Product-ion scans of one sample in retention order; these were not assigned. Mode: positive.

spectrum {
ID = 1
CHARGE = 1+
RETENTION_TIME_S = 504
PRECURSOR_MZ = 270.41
  Ion m/z       int
-------------------
   270.41       100
   168.25        65
   214.29        62
   196.26        52
   126.19        32
   252.38        29
    86.12        13
    70.13        11
   150.23         7
   255.37         6
   157.17         6
   199.25         6
   152.21         6
   167.20         4
   197.24         4
    58.12         4
   224.37         4
   154.20         3
    83.14         3
   114.13         3
   129.18         3
   109.15         2
   132.15         2
   184.21         2
   173.55         2
}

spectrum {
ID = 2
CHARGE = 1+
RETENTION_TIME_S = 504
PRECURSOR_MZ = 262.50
  Ion m/z       int
-------------------
   262.50       100
   214.43        52
   173.55        30
   173.54        27
   262.51        19
    74.13        13
   122.20        10
    88.16        10
    91.07         8
    79.35         7
   244.47         7
   212.29         7
    95.59         7
    61.55         7
   107.13         7
   258.21         7
    59.20         6
    79.55         6
   149.39         6
   236.98         6
}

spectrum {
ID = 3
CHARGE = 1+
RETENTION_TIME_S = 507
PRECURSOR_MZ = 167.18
  Ion m/z       int
-------------------
    85.04       100
   103.07        20
   126.11        18
   144.14        12
    57.02        10
   121.10         8
   167.18         4
   107.19         3
}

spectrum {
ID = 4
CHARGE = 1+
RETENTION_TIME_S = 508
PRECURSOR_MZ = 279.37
  Ion m/z       int
-------------------
   220.28       100
   173.54        44
   219.27        42
   172.09        41
   216.13        32
   217.17        29
    85.04        19
    56.05        16
   105.80        14
   172.32        13
   103.32        13
   152.76        13
   185.05        12
   173.53        12
    84.96        11
   147.16        11
   129.33        11
}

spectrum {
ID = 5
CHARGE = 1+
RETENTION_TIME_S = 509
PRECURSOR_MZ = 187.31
  Ion m/z       int
-------------------
    88.11       100
   187.31        46
    83.17        24
    55.11        20
   173.55         6
   105.15         5
   142.21         3
   143.13         3
}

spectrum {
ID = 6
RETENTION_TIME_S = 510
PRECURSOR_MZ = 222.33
  Ion m/z       int
-------------------
   222.33       100
    58.12        59
   119.17        49
   178.30        45
    91.14        33
   135.18        33
   112.08        19
   163.20        19
   118.16        13
   158.13        12
   181.17         7
   140.10         7
   130.11         6
   173.54         6
    59.13         6
   153.15         5
   222.37         5
   222.41         5
   182.17         4
   218.58         3
   181.13         3
    55.00         3
   214.42         3
    90.33         3
   154.15         3
    74.13         3
    60.14         3
    73.80         3
}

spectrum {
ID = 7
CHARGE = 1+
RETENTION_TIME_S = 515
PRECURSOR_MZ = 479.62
  Ion m/z       int
-------------------
   293.31       100
   479.62        58
   311.34        28
   334.38        20
   173.54        19
   294.32        12
   248.21        10
   189.17         8
   152.11         8
   266.24         8
   166.05         6
   122.92         6
    97.59         6
   101.89         5
   172.78         5
    71.87         5
}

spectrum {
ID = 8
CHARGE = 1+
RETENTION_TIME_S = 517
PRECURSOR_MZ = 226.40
  Ion m/z       int
-------------------
   226.40       100
   180.35        64
    85.04        37
    83.17        31
   163.31        29
    81.15        28
    55.11        25
    95.18        24
    97.20        17
   118.10        17
   162.17        17
   107.19        17
   121.22        17
    69.14        16
    93.16        15
   198.38        15
   144.14        14
    57.13        13
   181.34        12
   141.14        12
   185.21        12
   173.30         9
   103.07         8
   162.13         7
   126.11         7
   140.13         6
   117.09         6
   185.17         4
}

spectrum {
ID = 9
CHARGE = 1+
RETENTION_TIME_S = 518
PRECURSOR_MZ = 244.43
  Ion m/z       int
-------------------
   226.40       100
   180.35        28
   208.38        19
   163.31        17
    81.15        13
    83.17        13
    95.18        12
   107.19         9
    97.20         8
    55.11         8
   198.38         7
   121.22         7
   181.34         7
    69.14         6
    57.13         5
    67.12         5
}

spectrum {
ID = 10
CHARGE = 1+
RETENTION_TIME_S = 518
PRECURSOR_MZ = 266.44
  Ion m/z       int
-------------------
   266.44       100
   225.42        34
   173.54        15
   226.40        15
    85.04         9
   162.17         8
   206.90         6
   130.90         6
   240.93         5
    99.56         5
   206.69         5
    87.81         5
    79.52         5
    68.55         5
   202.28         5
   239.55         5
   102.05         5
    85.31         5
   218.85         5
   141.50         5
    79.86         5
    69.73         5
   205.78         5
    71.63         5
}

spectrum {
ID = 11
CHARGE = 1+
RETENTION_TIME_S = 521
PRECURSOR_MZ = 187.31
  Ion m/z       int
-------------------
    88.11       100
   187.31        49
    83.17        29
    55.11        16
   105.15         4
}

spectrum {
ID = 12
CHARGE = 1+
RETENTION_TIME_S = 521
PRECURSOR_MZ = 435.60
  Ion m/z       int
-------------------
   267.32       100
   435.60        84
   390.50        23
   290.36        16
   308.34        10
   268.33         9
    71.13         7
   277.33         7
   265.31         7
   294.40         5
   167.14         5
   391.50         4
   173.54         4
   249.30         3
   403.58         3
}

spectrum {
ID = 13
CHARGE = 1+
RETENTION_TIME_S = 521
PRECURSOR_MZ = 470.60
  Ion m/z       int
-------------------
   186.30       100
    98.19        65
   401.58        54
   185.29        39
   104.14        27
   173.54        17
   153.29        13
   434.59        12
   337.40        11
   402.58        11
   435.60        10
   346.48        10
   267.32         7
   470.60         7
   146.85         6
   187.31         6
   321.79         5
    90.05         5
   342.28         5
   105.15         5
   136.62         5
   352.43         5
    78.51         5
    96.13         5
   328.36         5
    69.10         4
   156.95         4
    99.99         4
}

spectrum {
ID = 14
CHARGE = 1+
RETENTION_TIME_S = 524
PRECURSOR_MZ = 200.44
  Ion m/z       int
-------------------
   200.44       100
   115.09        36
    55.99        30
   138.12        21
   159.12        14
    60.14        13
   136.08         8
   177.15         8
   173.54         7
    73.01         6
   154.11         5
   118.08         5
    74.17         4
   114.08         4
   200.19         4
   129.08         4
   200.34         3
    91.04         3
    97.06         3
    57.13         3
   200.40         3
    67.86         2
    52.09         2
   164.14         2
   191.69         2
   159.14         2
    64.75         2
   107.12         2
}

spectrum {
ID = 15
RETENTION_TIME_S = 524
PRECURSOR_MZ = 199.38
  Ion m/z       int
-------------------
    74.17       100
   115.09        83
    55.99        46
   199.38        35
   159.12        34
   136.08        32
   100.17        31
    97.06        27
   138.12        15
    73.01        12
   158.31         9
   154.11         9
   108.06         8
    55.11         8
    91.04         8
    72.12         7
    93.16         7
    83.17         7
   173.54         7
   118.08         7
   114.08         6
   126.09         5
   146.85         5
   107.19         5
   116.08         4
   129.08         4
    52.53         4
    70.16         4
}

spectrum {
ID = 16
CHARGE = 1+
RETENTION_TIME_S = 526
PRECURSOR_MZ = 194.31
  Ion m/z       int
-------------------
   135.18       100
   194.31        95
    58.12        21
   130.15        18
   107.16        13
   112.08        12
   110.07         8
   173.54         7
   102.12         6
   112.12         6
   112.10         4
   149.21         4
   109.07         4
    89.08         4
   153.18         3
    71.01         3
    70.50         3
   107.11         3
}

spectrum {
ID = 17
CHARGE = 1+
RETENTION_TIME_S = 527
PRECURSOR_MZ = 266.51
  Ion m/z       int
-------------------
    87.13       100
   210.39        70
   266.51        41
   225.42        24
   173.54        15
   185.21         7
    85.04         7
    69.14         6
   100.21         5
   109.21         4
   162.17         4
   183.44         3
   242.22         3
    78.59         3
    75.30         3
   193.94         3
   236.70         3
   227.87         3
    56.87         3
    94.74         3
    73.40         3
   230.57         3
}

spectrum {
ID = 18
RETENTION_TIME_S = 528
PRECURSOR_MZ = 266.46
  Ion m/z       int
-------------------
    87.13       100
   210.39        76
   225.42        44
   266.51        34
   173.54        18
   162.17         7
    95.18         6
   266.44         6
    85.04         6
   125.99         6
   185.14         5
    79.91         5
   222.43         5
   193.64         5
   260.84         5
   108.46         4
   210.65         4
   227.20         4
    61.63         4
    55.10         4
   112.31         4
    55.11         4
    55.58         4
}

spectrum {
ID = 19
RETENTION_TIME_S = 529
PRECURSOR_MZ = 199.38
  Ion m/z       int
-------------------
    74.17       100
   199.38        36
   100.17        26
   115.09        23
    55.99        14
   138.12        11
   159.12        10
   199.28         7
    83.17         6
    55.11         6
    72.12         6
   177.15         4
   136.08         4
}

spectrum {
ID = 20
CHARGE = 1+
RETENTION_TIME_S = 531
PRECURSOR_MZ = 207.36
  Ion m/z       int
-------------------
    85.04       100
   126.11        22
   103.07        19
   144.14        18
   121.10         7
   167.18         4
}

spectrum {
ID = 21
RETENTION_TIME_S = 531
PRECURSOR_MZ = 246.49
  Ion m/z       int
-------------------
   246.49       100
   177.15        35
   115.09        21
   228.46        14
   173.54        13
    88.16        12
   133.11        10
   146.85        10
   146.86        10
   146.83         9
   146.84         9
   106.19         8
    57.13         8
   205.17         7
    59.28         6
    87.84         6
   123.18         6
    61.44         6
   151.97         6
   161.36         6
    75.23         6
    87.40         6
}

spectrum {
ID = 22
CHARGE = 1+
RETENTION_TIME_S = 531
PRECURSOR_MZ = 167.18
  Ion m/z       int
-------------------
    85.04       100
   103.07        18
   126.11        18
   144.14        14
    57.02        10
   121.10         8
   167.18         6
}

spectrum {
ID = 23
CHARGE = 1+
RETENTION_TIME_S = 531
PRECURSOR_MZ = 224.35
  Ion m/z       int
-------------------
   224.35       100
   114.08        82
    93.16        64
   165.22        41
   142.10        41
   121.18        25
    79.13        18
   160.13        17
   132.11        14
    58.12        14
    91.14        12
    60.14         8
   183.17         8
   155.14         6
    57.00         6
    98.07         6
   119.17         5
    73.01         5
    95.14         4
   156.13         4
   178.13         4
   138.10         3
   201.17         3
    91.04         3
    77.12         3
}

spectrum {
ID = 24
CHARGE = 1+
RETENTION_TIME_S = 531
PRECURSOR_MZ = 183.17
  Ion m/z       int
-------------------
   114.08       100
   119.09        41
   142.10        19
    57.00        19
   142.12        18
   132.10        18
    73.01        13
    91.04        12
    59.99        11
   155.14        10
   101.06         9
   160.13         8
    98.07         8
   173.54         5
   123.20         5
   146.85         4
   183.37         4
}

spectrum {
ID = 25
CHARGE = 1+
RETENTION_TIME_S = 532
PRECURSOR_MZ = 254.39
  Ion m/z       int
-------------------
   199.28       100
   198.28        67
   200.27        12
    91.12        10
    83.14         6
   108.16         4
}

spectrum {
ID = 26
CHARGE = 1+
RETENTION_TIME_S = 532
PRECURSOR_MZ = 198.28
  Ion m/z       int
-------------------
   198.28       100
    91.12        16
    83.14        15
   108.16        10
    56.11         5
   125.21         5
   156.21         5
   116.14         4
    74.08         4
   150.23         4
    68.09         2
   116.08         2
   114.15         1
    58.12         1
    87.11         1
   156.19         1
    81.13         1
   170.22         1
   171.24         1
    57.02         1
    93.04         1
    75.01         1
}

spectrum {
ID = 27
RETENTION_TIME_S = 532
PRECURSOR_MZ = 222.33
  Ion m/z       int
-------------------
   222.33       100
    58.12        53
   119.17        52
   178.30        38
    91.14        33
   135.18        31
   112.08        30
   163.20        20
   140.10        17
   118.16        16
   173.54         9
   107.16         7
    59.13         6
   146.85         6
   140.06         5
   141.10         5
   146.84         5
   153.15         4
   174.43         4
   130.11         4
   222.37         4
    93.80         4
   158.13         4
    53.55         4
    57.07         4
    61.82         4
    69.53         4
   128.44         4
}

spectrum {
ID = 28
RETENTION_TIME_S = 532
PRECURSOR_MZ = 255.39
  Ion m/z       int
-------------------
   199.28       100
   255.40        88
   198.28        64
   200.27         9
    91.12         9
    83.14         6
   125.21         4
   108.16         3
}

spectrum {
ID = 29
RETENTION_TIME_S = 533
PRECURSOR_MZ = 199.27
  Ion m/z       int
-------------------
    74.17       100
   199.28        60
   199.38        39
   100.17        22
   115.09        14
    72.12         8
    83.14         8
    55.11         7
    55.99         7
   158.31         7
    91.12         7
   173.55         6
   109.17         6
    83.17         6
   173.54         6
   136.08         5
   139.21         5
   159.12         5
    56.11         4
    84.15         4
   138.12         3
    97.53         3
    91.00         3
}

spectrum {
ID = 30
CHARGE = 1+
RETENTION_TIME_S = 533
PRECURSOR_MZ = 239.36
  Ion m/z       int
-------------------
   198.28       100
    89.15        11
    91.12        10
    83.14         7
   108.16         4
    75.01         4
   173.54         3
}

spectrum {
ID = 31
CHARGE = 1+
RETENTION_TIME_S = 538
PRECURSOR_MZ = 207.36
  Ion m/z       int
-------------------
    85.04       100
   126.11        26
   144.14        23
   103.07        17
   167.18        15
   121.10         7
   162.17         4
    57.02         3
}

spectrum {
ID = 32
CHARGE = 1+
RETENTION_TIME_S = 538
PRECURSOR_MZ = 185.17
  Ion m/z       int
-------------------
    85.04       100
   118.10        21
   103.07        20
   117.09        19
   173.54        11
   126.11        10
   144.14        10
   121.08         8
   144.12         8
   185.25         6
   121.10         5
   146.85         5
   176.99         5
   162.17         5
   138.38         5
   139.43         5
    57.98         5
}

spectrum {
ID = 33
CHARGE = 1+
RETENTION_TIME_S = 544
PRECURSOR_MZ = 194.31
  Ion m/z       int
-------------------
   194.31       100
   135.18        93
    58.12        17
   130.15        13
   107.16        10
   112.08         8
   176.25         7
   153.18         6
   149.21         5
   110.07         5
   173.55         4
   148.17         4
   112.10         3
    71.03         3
   102.12         3
   173.54         3
   109.07         3
}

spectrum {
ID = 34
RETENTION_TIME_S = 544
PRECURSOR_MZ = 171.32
  Ion m/z       int
-------------------
   171.32       100
    72.12        76
    89.16        48
    55.11        27
    83.17        19
   130.29         6
    70.13         6
   131.10         5
   130.22         5
    67.65         4
    89.04         3
   125.49         3
    65.11         3
    84.61         3
    65.49         3
    56.61         3
}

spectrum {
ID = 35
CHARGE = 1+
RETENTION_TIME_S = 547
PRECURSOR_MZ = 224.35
  Ion m/z       int
-------------------
    85.04       100
   118.10        86
   141.14        60
   162.17        60
    94.17        47
   162.13        42
    93.16        39
   114.08        37
   117.09        37
   166.22        37
   140.13        32
   185.17        31
   185.21        30
   144.14        29
   100.21        24
   122.19        19
   165.22        18
   121.18        18
   132.10        15
   180.20        15
   160.13        14
    58.12        13
    79.13        13
    80.14        13
   103.07        12
   173.54        12
   155.14        11
   183.17        11
}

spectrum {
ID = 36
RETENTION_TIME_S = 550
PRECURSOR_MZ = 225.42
  Ion m/z       int
-------------------
    85.04       100
   225.35        64
   118.10        56
   162.17        53
   141.14        45
   225.42        43
   162.13        38
   144.14        37
    94.17        31
   140.13        29
   185.21        29
   117.09        26
   126.11        25
   185.17        24
    93.16        21
   166.22        21
   103.07        14
   114.08        14
   173.54        13
   122.19        13
   100.21        11
   180.20        11
    79.13        10
    80.14         7
   165.22         7
   134.15         7
   155.14         7
   203.23         7
}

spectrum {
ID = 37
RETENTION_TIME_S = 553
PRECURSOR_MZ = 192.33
  Ion m/z       int
-------------------
   128.15       100
   119.17        63
   192.33        38
   100.12        26
   110.12        22
   151.18        18
    87.08        15
   105.11        14
    82.10        14
   108.07         5
    69.05         5
    91.14         5
   146.17         4
   100.17         4
   109.17         3
    72.12         3
}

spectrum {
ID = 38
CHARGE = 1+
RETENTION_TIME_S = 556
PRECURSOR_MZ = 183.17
  Ion m/z       int
-------------------
   114.08       100
   119.09        77
   142.12        67
   132.10        46
   155.14        46
    73.01        25
    59.99        19
   173.54        19
    57.00        16
   123.20        15
   183.17        15
   142.10        15
   160.13        15
   173.55        11
    91.04         9
   183.37         9
   114.58         6
   106.24         6
    61.87         6
    65.76         6
    86.48         6
    66.32         6
    58.58         5
    54.32         5
    69.25         5
    97.70         5
   121.20         5
    54.09         5
}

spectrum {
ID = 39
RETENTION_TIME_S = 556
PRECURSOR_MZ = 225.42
  Ion m/z       int
-------------------
    85.04       100
   118.10        87
   225.35        67
   144.14        48
   162.17        41
   225.42        38
   162.13        32
   114.08        23
    94.17        22
   117.09        19
    93.16        19
   141.14        18
   144.10        16
   122.19        16
   103.07        16
   100.21        15
   166.22        15
   100.07        13
   126.11        12
   140.13        12
   185.17         9
    58.12         9
   142.10         8
    79.13         7
   134.15         7
   173.55         7
   115.08         7
    99.06         6
}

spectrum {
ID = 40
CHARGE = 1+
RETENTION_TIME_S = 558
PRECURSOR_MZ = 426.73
  Ion m/z       int
-------------------
   101.16       100
   234.34        56
   173.27        10
   409.69         9
   173.54         8
   129.18         5
}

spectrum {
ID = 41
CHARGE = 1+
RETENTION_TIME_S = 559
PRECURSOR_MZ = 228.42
  Ion m/z       int
-------------------
    95.18       100
   175.32        54
   120.09        48
   109.21        46
    67.12        44
    81.15        42
    55.11        32
    83.17        27
   193.35        27
   173.54        18
    69.14        17
   164.13        17
   119.09        16
   133.23        16
    97.20        16
   119.20        13
   164.10        13
   228.26        12
   143.13        12
   126.14        11
   147.26        10
   228.42         9
   111.19         8
   146.85         8
   101.06         6
   186.85         6
   146.10         6
   187.14         6
}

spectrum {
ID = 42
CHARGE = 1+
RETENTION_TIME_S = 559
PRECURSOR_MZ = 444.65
  Ion m/z       int
-------------------
   234.34       100
   427.61        50
   173.54        16
   235.35        10
   173.27         9
   428.61         9
   269.48         4
   129.18         3
}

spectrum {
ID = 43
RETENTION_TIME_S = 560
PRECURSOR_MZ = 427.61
  Ion m/z       int
-------------------
   234.34       100
   101.16        53
   427.61        24
   173.54        20
   173.27        17
   129.18        17
   111.15        14
   235.35        14
    85.19        13
   369.31         8
    71.16         8
   147.21         8
   102.16         7
   269.48         6
   124.81         5
   388.60         5
   391.44         5
   108.39         5
   128.97         5
    79.99         5
   346.71         4
   207.96         4
    81.91         4
   106.09         4
   197.23         4
}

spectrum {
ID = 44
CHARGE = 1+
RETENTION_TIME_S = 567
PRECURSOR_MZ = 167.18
  Ion m/z       int
-------------------
    85.04       100
   126.11        19
   103.07        15
   144.14        14
    57.02         8
   121.10         8
   167.18         7
}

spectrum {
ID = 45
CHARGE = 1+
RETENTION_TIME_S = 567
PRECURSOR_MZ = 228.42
  Ion m/z       int
-------------------
    95.18       100
   109.21        52
    81.15        47
   175.32        46
    67.12        40
    83.17        35
    55.11        33
    97.20        20
   193.35        19
    69.14        18
   119.20        11
   133.23        11
   120.09        11
    93.16        10
   228.42         9
   211.38         8
   151.30         7
   164.13         7
   119.09         5
   102.07         4
    55.99         4
   164.10         4
   143.13         3
}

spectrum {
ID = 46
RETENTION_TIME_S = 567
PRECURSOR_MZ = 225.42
  Ion m/z       int
-------------------
    85.04       100
   118.10        89
   225.42        81
   225.35        79
   141.14        60
   144.14        51
   162.17        50
   185.21        48
   162.13        42
   100.21        38
    94.17        37
    93.16        35
   140.13        32
   185.17        32
   117.09        29
   166.22        28
   180.35        25
   126.11        24
   114.08        21
   122.19        19
    61.10        16
    79.13        16
   173.54        14
   103.07        13
    58.12        13
   143.26        12
   180.20        12
    80.14        12
}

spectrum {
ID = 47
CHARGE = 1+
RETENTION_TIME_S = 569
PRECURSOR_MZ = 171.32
  Ion m/z       int
-------------------
   171.32       100
    72.12        74
    89.16        44
    55.11        21
    83.17        16
    70.13         5
   130.29         5
   149.12         4
    57.13         4
   142.28         3
   116.74         3
   120.65         3
   153.29         3
    68.12         3
   126.09         3
   101.03         3
    75.61         3
    89.04         3
   125.27         3
   144.34         3
   144.08         3
   109.06         3
}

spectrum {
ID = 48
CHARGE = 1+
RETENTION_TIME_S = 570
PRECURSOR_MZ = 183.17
  Ion m/z       int
-------------------
   114.08       100
   119.09        91
   142.12        81
   132.10        55
   155.14        52
    73.01        29
   173.54        22
    57.00        22
    59.99        22
   160.13        18
   142.10        18
   183.37        16
   183.17        13
   123.20        11
    91.04         9
    95.18         8
   101.21         7
   115.03         7
    67.48         6
   183.19         6
    53.03         6
    61.22         6
   102.85         6
    60.89         5
    74.77         5
    58.09         5
}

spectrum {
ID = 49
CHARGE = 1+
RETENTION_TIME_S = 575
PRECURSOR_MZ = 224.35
  Ion m/z       int
-------------------
   224.35       100
    93.16        59
   114.08        48
   165.22        39
   121.19        25
   155.14        21
   132.11        20
   160.13        19
   183.17        19
    79.13        18
   142.10        15
    58.12        13
    91.14        11
    60.14         7
    95.14         5
   119.17         5
    73.01         5
   156.13         4
    57.00         3
   201.17         3
   173.54         3
   178.13         3
   179.17         2
    91.04         2
}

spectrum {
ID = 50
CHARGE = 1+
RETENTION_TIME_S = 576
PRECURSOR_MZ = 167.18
  Ion m/z       int
-------------------
    85.04       100
   126.11        20
   103.07        19
   144.14        13
    57.02        11
   121.10         8
   167.18         7
}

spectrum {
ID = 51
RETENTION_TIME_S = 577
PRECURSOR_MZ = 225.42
  Ion m/z       int
-------------------
   225.42       100
    85.04        43
   225.35        40
   118.10        37
   100.21        35
   141.14        23
   162.17        23
   143.26        16
   185.17        16
   185.21        15
   144.14        15
   117.09        14
    93.16        13
    61.10        13
   140.13        13
    94.17        13
   166.22        13
   162.13        13
    83.17        10
   126.11         9
   114.08         8
   122.19         7
   103.07         6
   180.20         5
   203.24         5
   173.54         5
    55.11         5
   165.22         5
}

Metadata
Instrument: Orbitrap ID-X
Run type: blank
Method: Orbitrap ID-X, positive mode, MS2
Study: DOM Interlab-LCMS 2021 - lab13
Repository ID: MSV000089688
